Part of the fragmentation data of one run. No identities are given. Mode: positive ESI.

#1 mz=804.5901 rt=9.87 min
# m/z;RA (%)
804.5842;4.7
803.0633;4.3
802.9962;2.1
802.9069;63.5
802.8247;3.2
802.5684;10.0
802.0618;23.2
801.5606;65.0
801.4492;3.5
801.0584;100.0
800.5603;27.4
795.5613;4.0
738.5120;2.6
737.5232;5.6
680.4789;2.9
679.4813;5.4
621.4306;5.5
563.3882;7.1
561.3807;2.3
506.3496;2.1
505.3469;7.4
448.3096;2.5
447.3064;5.2
390.2612;2.5
389.2613;7.6
371.2458;2.1
331.2213;3.4
226.9561;4.4
186.1272;3.1
175.1373;4.3
157.1085;3.7
117.0926;6.2
115.0776;2.8

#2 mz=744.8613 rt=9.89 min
# m/z;RA (%)
744.8647;100.0
742.6051;3.8
742.4901;1.6
741.6082;9.1
741.5215;3.2
726.8549;3.0
726.5161;15.5
726.1878;22.2
725.8516;36.7
725.7623;2.1
725.5177;32.9
679.4738;1.8
678.6243;1.4
612.4283;1.7
525.8652;1.4
467.8282;2.0
467.3289;2.3
466.3112;1.4
438.8059;1.5
438.2987;2.2
380.2631;2.7
351.2295;1.5
265.9689;3.9
226.9554;5.0
158.9709;2.6
157.1108;1.4
129.9894;1.4
117.0943;2.3
90.9792;1.4

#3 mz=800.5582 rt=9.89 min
# m/z;RA (%)
800.5576;100.0
798.5375;1.2
797.6405;1.1
797.5465;2.0
797.1743;1.1
795.5654;1.6
784.7971;1.1
784.2959;1.4
777.5549;1.6
774.5468;1.9
745.1954;1.0
737.5215;2.3
679.4816;2.2
621.4414;2.1
564.3901;1.6
563.3923;2.6
525.3575;1.5
505.3500;2.5
503.3328;1.4
447.3016;2.3
409.2868;1.2
389.2581;2.2
371.2535;1.8
331.2248;1.3
265.9709;1.0
226.9574;3.8
200.1269;1.7
186.1312;1.4
175.1378;1.8
157.1259;1.3
157.1104;1.0
117.0925;2.3
87.0464;1.5

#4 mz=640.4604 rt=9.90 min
# m/z;RA (%)
640.4613;100.0
638.5974;4.5
638.5128;2.4
638.4540;3.9
638.3775;2.2
637.9576;5.4
637.8657;2.2
637.7109;3.3
637.5569;2.8
637.4555;19.2
637.2087;8.2
636.9486;5.0
458.8517;3.4
430.8551;3.1
412.8408;2.1
337.1132;4.9
325.2054;5.6
322.8821;2.3
240.9233;3.4
158.9647;2.1
129.9907;2.8

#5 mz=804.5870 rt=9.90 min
# m/z;RA (%)
804.5769;3.5
803.0656;2.0
802.9087;45.2
802.8124;2.3
802.5644;7.6
802.0638;24.4
801.5603;56.5
801.0589;100.0
800.5585;26.4
621.4412;2.6
563.3914;2.3
505.3509;3.0
447.3041;4.7
389.2627;2.7
226.9561;5.3
117.0951;2.1

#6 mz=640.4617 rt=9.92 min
# m/z;RA (%)
640.4621;100.0
638.9579;3.0
638.4629;2.2
637.9468;3.7
637.7033;5.2
637.5510;4.6
637.4554;8.9
637.3719;2.4
637.2002;4.4
636.9521;4.6
430.8580;1.8
390.8592;2.4
337.1133;2.7
325.2086;2.5
226.9540;3.2
216.9280;1.9
184.8952;1.5
158.9706;1.9

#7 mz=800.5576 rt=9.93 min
# m/z;RA (%)
800.5576;100.0
798.8774;0.9
798.6594;1.0
798.5491;1.8
797.6362;1.4
797.5661;1.2
797.3452;1.4
797.0722;0.8
795.5687;2.0
778.0544;0.9
777.5538;1.7
774.5499;2.0
745.5461;1.7
745.2089;0.8
737.5303;1.1
725.5120;0.9
679.4651;1.9
622.4423;1.5
621.4356;1.4
563.3826;1.3
505.3504;1.4
447.2985;1.7
389.2491;1.2
226.9577;3.2
200.1260;1.5
186.1269;0.9
158.9694;0.9
117.0930;1.1
90.9785;0.9
87.0466;2.3

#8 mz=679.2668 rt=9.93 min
# m/z;RA (%)
677.4649;4.8
676.9835;4.2
676.4379;2.9
366.1485;24.0
365.1461;100.0
365.0618;2.1
338.1201;8.0
337.1139;46.5
226.9596;2.5

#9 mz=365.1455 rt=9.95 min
# m/z;RA (%)
365.1468;100.0
363.2321;6.0
243.1131;5.6
226.9569;22.7
158.9691;47.2
105.0365;5.3
90.9787;73.6

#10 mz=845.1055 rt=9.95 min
# m/z;RA (%)
845.1061;100.0
843.5977;4.3
843.2794;1.2
843.0828;1.8
842.9441;2.9
842.8419;1.0
842.6049;4.7
842.2717;9.7
841.9377;10.7
841.6036;5.6
823.2529;1.1
822.9180;0.7
816.5858;1.6
816.0851;2.8
815.5789;4.8
803.2454;0.8
679.4750;0.9
621.4308;0.7
563.3931;0.9
505.3432;0.7
447.3005;0.7
389.2730;0.7
186.1301;0.7
175.1389;0.6

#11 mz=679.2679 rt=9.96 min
# m/z;RA (%)
677.4659;4.7
676.4765;2.5
367.1544;3.6
366.1479;24.5
365.1458;100.0
338.1163;8.0
337.1132;44.3
226.9611;5.1
216.9301;2.0

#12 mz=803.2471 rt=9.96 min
# m/z;RA (%)
803.2416;52.4
801.5627;48.2
801.0600;81.5
800.5588;100.0
799.5582;2.1
745.1946;2.2
226.9566;4.4

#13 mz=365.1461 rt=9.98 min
# m/z;RA (%)
365.1466;100.0
243.1059;7.5
226.9589;17.8
184.8926;4.9
158.9695;45.5
105.0352;4.6
90.9788;54.4

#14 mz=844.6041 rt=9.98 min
# m/z;RA (%)
844.6050;100.0
842.9312;0.8
842.8390;0.7
842.6072;2.3
842.2722;2.6
841.9410;4.8
841.6064;3.2
737.5226;0.5
679.4797;0.5
621.4362;0.8
563.3937;0.5
505.3482;0.8
447.3065;0.8
389.2585;0.6

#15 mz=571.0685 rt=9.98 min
# m/z;RA (%)
571.0681;100.0
569.3405;1.3
505.3490;0.9
390.8719;1.1
389.2605;1.1
362.8704;1.0
337.1131;1.8
322.8718;0.9
261.1140;1.3
226.9559;2.3
161.0226;0.9
158.9677;2.2
90.9790;1.6

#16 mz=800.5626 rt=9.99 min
# m/z;RA (%)
800.5596;100.0
798.5604;3.7
797.5582;8.2
797.0770;3.2
774.5640;3.2
745.8710;5.8
745.5423;3.2
745.1982;7.9
554.8900;2.9
525.8662;2.7
467.3186;3.5
409.2795;4.0
362.9400;2.6
226.9581;13.7
158.9711;2.5
99.0812;2.6

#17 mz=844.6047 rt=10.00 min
# m/z;RA (%)
844.6039;100.0
842.9441;0.6
842.6043;1.1
842.2758;2.2
841.9373;2.2
841.6031;2.3
737.5204;0.5
679.4762;0.6
621.4318;0.7
563.3896;0.8
505.3477;0.9
117.0935;0.6

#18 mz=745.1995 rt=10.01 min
# m/z;RA (%)
745.1991;100.0
743.5118;0.8
743.2471;0.9
741.5974;1.3
737.5068;1.0
726.5146;2.5
726.1878;4.9
726.0300;0.7
725.8511;6.0
725.5131;6.5
679.4722;0.9
583.4092;0.7
563.3893;1.1
554.8887;1.0
554.3829;0.8
544.5239;1.1
525.3666;2.0
496.8430;0.8
467.3183;0.8
438.2997;1.5
409.2824;1.2
389.2600;0.9
351.2370;0.8
313.2073;0.7
280.2707;0.9
265.9662;1.3
262.2580;2.6
250.2611;1.1
226.9584;2.1
158.9704;0.8
117.0941;1.3

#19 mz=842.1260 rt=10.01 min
# m/z;RA (%)
839.5909;48.8
839.0889;25.3
838.9355;34.7
838.5925;58.5
838.2544;56.9
795.5663;43.6
737.5204;47.9
679.4746;56.8
622.4376;29.0
621.4339;75.3
564.3981;25.6
563.3846;54.8
505.3480;100.0
447.3018;80.6
430.9225;44.9
389.2593;44.7
362.9359;38.5
226.9577;88.0
215.1507;27.5
186.1296;47.2
175.1364;43.9
157.1088;32.4
117.0933;40.2
99.0818;25.5

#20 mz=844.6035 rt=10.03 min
# m/z;RA (%)
844.6046;100.0
842.6127;0.9
842.2741;1.2
841.9386;1.8
841.6050;1.3
679.4765;0.5
621.4339;0.6
563.3900;0.5
505.3465;0.8
447.3062;0.5
389.2637;0.6
175.1380;0.5

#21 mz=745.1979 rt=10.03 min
# m/z;RA (%)
745.2003;100.0
743.5158;1.2
742.5976;0.8
737.5190;0.8
726.5157;1.0
726.1840;2.1
725.8499;4.5
725.5147;4.2
679.4765;0.9
583.4088;0.7
554.8878;0.9
554.3896;0.8
525.8730;1.0
505.3587;0.9
496.3478;0.7
467.8253;1.2
467.3245;1.9
447.3107;0.9
438.8027;0.7
438.3037;1.4
409.2735;1.0
351.2291;0.8
265.9696;1.1
262.2589;2.4
226.9566;1.4
186.1302;0.6
158.9677;1.0
157.1086;1.0
117.0965;1.0

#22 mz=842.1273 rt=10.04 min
# m/z;RA (%)
839.5874;33.3
838.5917;50.2
838.2615;57.0
795.5627;57.7
737.5193;87.3
680.4789;31.1
679.4748;44.4
622.4457;34.5
621.4330;75.3
564.3978;29.4
563.3912;86.3
505.3474;90.5
447.3038;89.6
430.9246;31.3
389.2616;63.0
362.9349;50.0
233.1838;33.5
226.9578;100.0
186.1280;59.7
175.1384;59.7
157.1242;29.3
117.0940;63.3

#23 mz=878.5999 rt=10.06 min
# m/z;RA (%)
846.6134;6.7
846.1094;24.0
845.6082;58.0
845.1064;91.9
844.6047;100.0
844.1000;3.9
843.5944;3.5

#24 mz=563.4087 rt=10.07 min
# m/z;RA (%)
561.4041;12.5
561.0545;8.0
560.7155;9.5
505.3457;8.3
503.3333;4.8
467.8243;4.2
467.3215;10.4
447.3048;9.6
438.8018;4.6
429.2963;5.3
409.7817;5.7
409.2779;7.3
389.2631;11.1
331.2206;5.4
310.3181;4.7
226.9574;100.0
186.1316;4.2
158.9689;64.2
117.0936;4.4
90.9793;28.1

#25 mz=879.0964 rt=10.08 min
# m/z;RA (%)
846.6128;7.4
846.1069;21.9
845.6060;46.0
845.1048;90.4
844.6036;100.0
844.0983;3.8
843.5980;3.6

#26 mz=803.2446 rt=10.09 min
# m/z;RA (%)
803.2425;100.0
801.5647;6.4
801.0710;2.0
801.0364;1.7
800.5593;4.9
800.1663;1.7
799.5650;2.2
745.8720;2.7
745.5327;2.7
745.1973;8.3
744.8640;7.2
737.5151;1.8
525.3616;1.7
496.3452;2.8
351.2312;2.0
265.9716;3.1
256.9649;2.2
226.9560;10.5
158.9685;4.5

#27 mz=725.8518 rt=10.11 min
# m/z;RA (%)
725.8489;100.0
723.4924;3.4
722.4973;2.2
692.7252;1.9
679.4708;2.4
467.3217;2.5
438.2985;1.8
320.8681;2.9
226.9564;6.1
216.9278;2.7
135.0049;2.3
117.0933;2.4

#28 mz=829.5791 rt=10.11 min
# m/z;RA (%)
829.5797;100.0
827.9158;1.1
827.5878;2.0
809.8124;1.2
808.9008;1.0
808.5754;1.8
808.2366;1.4
807.5753;1.0
807.0808;1.2
804.2472;1.2
803.9080;3.4
803.5781;5.1
803.2459;4.2
802.8987;2.0
795.6179;1.0
795.5637;1.4
737.5214;1.1
679.4768;1.5
621.4293;1.5
564.3907;1.5
563.3882;1.4
505.3539;2.2
475.3068;1.2
447.3004;2.2
420.8966;1.6
389.2675;1.6
362.9333;1.2
352.9054;1.0
331.2144;1.1
226.9568;6.0
218.9222;1.1
216.9287;3.2
175.1382;1.5
158.9717;0.9
117.0924;1.8
90.9771;0.9

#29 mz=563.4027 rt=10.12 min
# m/z;RA (%)
561.7064;4.3
561.5359;6.3
561.4034;14.0
561.3186;4.7
561.0478;5.2
560.7114;19.7
467.3332;4.4
447.3029;7.1
389.2574;9.5
380.2598;5.0
226.9568;100.0
158.9683;58.5
90.9779;19.9
81.0333;4.3

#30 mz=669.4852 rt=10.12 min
# m/z;RA (%)
669.4844;100.0
667.4710;2.7
667.2440;2.1
666.9585;2.0
666.7155;3.1
666.4702;2.6
666.2221;4.0
665.9630;2.9
420.8554;2.2
352.8456;1.9
226.9565;15.1
216.9269;2.3
158.9678;9.4
129.9906;2.1
90.9790;2.1

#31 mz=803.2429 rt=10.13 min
# m/z;RA (%)
803.2410;100.0
801.5652;5.1
801.0596;3.3
800.5544;5.3
791.0567;1.6
787.7919;1.7
746.2048;2.6
745.5322;6.8
745.1996;7.1
744.8641;5.5
488.8356;2.4
467.3189;1.8
420.8327;1.7
265.9694;2.7
226.9573;8.2
186.1288;1.9
158.9676;3.2
90.9784;2.2

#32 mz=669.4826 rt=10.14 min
# m/z;RA (%)
669.4822;100.0
667.4586;1.8
666.7269;3.5
666.4726;8.1
666.2197;6.6
352.8462;2.4
265.9707;3.5
226.9569;14.1
216.9307;1.7
158.9678;5.6
90.9778;4.3

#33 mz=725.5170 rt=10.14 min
# m/z;RA (%)
725.5148;100.0
723.5938;4.6
723.4950;2.6
722.4986;4.2
692.7379;2.5
226.9576;6.8
216.9298;5.3
106.9522;2.7

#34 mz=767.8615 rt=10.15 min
# m/z;RA (%)
765.5445;5.3
765.4999;3.8
765.2048;2.6
764.8815;2.7
764.5410;5.1
764.2041;2.2
751.7690;2.5
751.5208;4.7
751.2482;2.0
751.0084;2.7
746.8778;3.1
746.5402;5.9
746.2046;13.5
745.8668;37.8
745.5312;65.0
745.4316;4.0
745.3206;2.5
745.1990;100.0
744.8641;93.3
430.9221;3.9
362.9370;6.8
294.9472;3.2
226.9584;30.2
158.9666;5.1

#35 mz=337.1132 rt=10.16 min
# m/z;RA (%)
337.1141;100.0
335.1920;12.1

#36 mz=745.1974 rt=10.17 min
# m/z;RA (%)
745.1981;100.0
737.5177;0.9
729.5102;0.8
725.8569;0.6
680.4788;0.5
679.4789;0.7
621.4320;0.6
563.3874;0.8
554.3842;1.0
525.3629;0.9
496.8432;0.5
496.3403;0.8
467.8189;0.8
467.3232;1.1
447.3042;0.7
438.2971;1.5
409.2762;1.1
389.2573;0.6
380.2595;0.6
265.9689;0.6
226.9570;0.7
186.1279;0.6
157.1057;0.7
117.0935;0.6

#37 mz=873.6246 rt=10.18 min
# m/z;RA (%)
873.6245;100.0
871.9442;2.0
871.6302;0.8
845.6158;1.0
845.1047;1.6
844.6058;2.3
796.5703;0.5
737.5211;0.6
679.4819;1.1
621.4396;0.6
505.3479;0.7
447.3013;1.0
389.2605;0.8
226.9568;1.1
186.1282;0.5
117.0926;0.7

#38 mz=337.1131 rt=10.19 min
# m/z;RA (%)
337.1129;100.0
335.1920;10.7

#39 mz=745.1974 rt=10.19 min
# m/z;RA (%)
745.1974;100.0
743.5207;0.5
737.5192;0.9
725.5129;0.6
679.4725;0.9
563.3937;0.7
554.3802;0.5
525.3647;0.9
505.3433;0.7
496.8428;0.7
496.3413;1.4
467.8223;0.7
467.3184;0.9
438.7963;0.6
438.2982;1.2
409.7799;0.6
409.2780;1.5
389.2584;0.7
380.2546;0.6
351.2370;0.6
226.9558;0.8
117.0945;0.6

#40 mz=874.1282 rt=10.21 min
# m/z;RA (%)
874.1271;100.0
872.6190;6.0
872.2813;0.7
871.9529;0.9
871.6180;0.7
844.6062;0.8
795.5627;0.7
737.5177;0.6
621.4330;0.6
563.3903;0.7
447.3036;0.9
389.2565;0.6
226.9581;0.6
117.0940;0.7

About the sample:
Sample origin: Homo sapiens
Instrument: impact
Method: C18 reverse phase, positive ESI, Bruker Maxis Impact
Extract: methanol-water (1:1)
Clinical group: type 1 diabetes
Material: feces
Project: SEED Grants - - Fecal
